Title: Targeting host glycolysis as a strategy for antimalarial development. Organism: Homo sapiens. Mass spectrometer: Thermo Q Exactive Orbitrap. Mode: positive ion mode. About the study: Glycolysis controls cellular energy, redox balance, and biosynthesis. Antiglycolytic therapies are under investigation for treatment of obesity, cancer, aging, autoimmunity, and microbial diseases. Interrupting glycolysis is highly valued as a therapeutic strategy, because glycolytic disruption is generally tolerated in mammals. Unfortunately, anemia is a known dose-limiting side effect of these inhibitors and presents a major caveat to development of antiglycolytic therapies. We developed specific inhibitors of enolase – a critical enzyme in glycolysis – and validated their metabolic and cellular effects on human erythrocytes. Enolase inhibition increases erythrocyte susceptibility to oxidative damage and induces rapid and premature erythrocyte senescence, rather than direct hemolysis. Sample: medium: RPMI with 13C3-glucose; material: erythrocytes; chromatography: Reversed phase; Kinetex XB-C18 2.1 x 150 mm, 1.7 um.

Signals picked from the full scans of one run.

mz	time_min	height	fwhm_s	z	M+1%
135.945	1.60	4.7e5	11	-	-
182.081	1.61	2.2e6	5	1	10
338.102	1.61	1.8e6	5	1	15
97.512	1.61	1.2e6	41	-	-
136.076	1.61	8.9e5	9	-	-
165.055	1.61	5.2e5	4	-	-
79.022	1.62	1.7e9	9	-	-
81.018	1.62	8.1e7	9	-	-
132.102	1.62	1.4e7	14	1	6
109.020	1.62	7.7e5	37	-	-
86.097	1.63	5.1e6	16	1	7
128.951	1.64	1.9e6	9	-	-
320.091	1.66	4.9e6	4	1	11
91.022	1.66	5.4e5	16	-	-
191.049	1.66	4.3e5	4	-	-
346.038	1.68	4.5e5	8	-	-
162.022	1.68	4.1e5	6	-	-
290.135	1.69	2.3e6	5	1	13
128.951	1.69	2.1e6	3	-	-
546.190	1.69	4.3e5	6	-	-
308.091	1.70	1.8e8	6	1	10
615.175	1.70	2.9e6	5	1	22
179.049	1.70	2.6e6	7	1	5
233.059	1.70	1.4e6	6	1	10
439.017	1.70	7.6e5	8	1	16
361.002	1.70	5.0e5	7	-	-
291.065	1.70	4.8e5	6	-	-
76.023	1.70	4.5e5	5	-	-
77.022	1.70	4.0e5	6	-	-
346.047	1.70	3.7e5	8	-	-
324.402	1.70	3.5e5	7	-	-
668.086	1.71	4.4e5	5	1	39
330.073	1.72	1.1e6	9	1	14
451.034	1.72	5.6e5	5	-	-
230.983	1.72	4.6e5	8	-	-
79.022	1.74	1.1e9	6	-	-
131.118	1.74	1.1e7	71	-	-
233.982	1.74	1.6e6	5	1	7
267.970	1.74	7.6e5	7	-	-
275.008	1.74	4.5e5	4	-	-
311.996	1.74	3.6e5	6	-	-
236.992	1.74	3.1e5	4	-	-
128.951	1.75	2.5e6	3	-	-
174.992	1.75	3.2e5	8	-	-
81.018	1.77	5.5e7	7	-	-
113.964	1.77	2.3e6	6	-	-
100.015	1.77	7.0e5	9	-	-
114.092	1.78	2.3e6	8	-	-
207.967	1.78	3.0e5	9	-	-
113.108	1.79	2.4e6	4	-	-
158.961	1.80	3.1e6	3	-	-
113.964	1.81	2.0e6	6	-	-
79.022	1.83	8.2e8	3	-	-
114.092	1.84	2.2e6	4	-	-
79.022	1.85	7.1e8	6	-	-
79.022	1.87	6.2e8	3	-	-
348.070	1.89	2.4e6	15	1	12
81.018	1.90	3.5e7	5	-	-
79.024	1.90	4.7e6	8	-	-
113.964	1.92	2.0e6	4	-	-
79.024	1.94	5.3e6	10	-	-
100.015	1.94	5.2e5	6	-	-
251.070	1.95	4.6e5	10	-	-
114.092	1.96	2.3e6	8	-	-
81.018	1.97	2.7e7	4	-	-
149.024	1.97	5.2e6	30	-	-
83.061	1.98	1.5e6	21	-	-
111.021	1.98	6.0e5	48	-	-
81.026	2.01	1.3e6	4	-	-
279.159	2.04	3.9e6	4	1	17
301.141	2.04	5.6e5	4	-	-
98.513	2.04	3.1e5	5	-	-
205.086	2.05	5.0e5	5	-	-
81.026	2.06	1.1e6	4	-	-
79.022	2.09	5.9e8	12	-	-
139.988	2.09	6.3e5	73	-	-
176.038	2.09	5.0e5	6	-	-
171.993	2.10	7.2e5	63	-	-
169.977	2.10	6.9e5	67	-	-
199.988	2.10	6.1e5	58	-	-
102.034	2.10	5.4e5	15	-	-
154.990	2.10	5.3e5	66	-	-
100.015	2.10	4.5e5	14	-	-
81.018	2.11	2.9e7	6	-	-
97.992	2.11	3.6e5	66	-	-
274.092	2.12	5.6e5	21	1	14
81.521	2.13	7.1e5	41	-	-
158.961	2.16	5.5e6	56	1	2
186.956	2.16	1.7e6	60	1	6
130.967	2.16	1.6e6	74	-	-
148.977	2.16	1.5e6	72	-	-
70.014	2.16	1.1e6	59	-	-
184.986	2.16	9.8e5	59	-	-
125.961	2.16	4.7e5	62	-	-
186.981	2.16	3.9e5	60	-	-
99.513	2.17	1.3e6	64	-	-
115.965	2.19	6.6e5	72	-	-
128.951	2.20	3.0e6	60	-	-
130.050	2.20	2.7e6	14	-	-
141.959	2.20	1.0e6	62	-	-
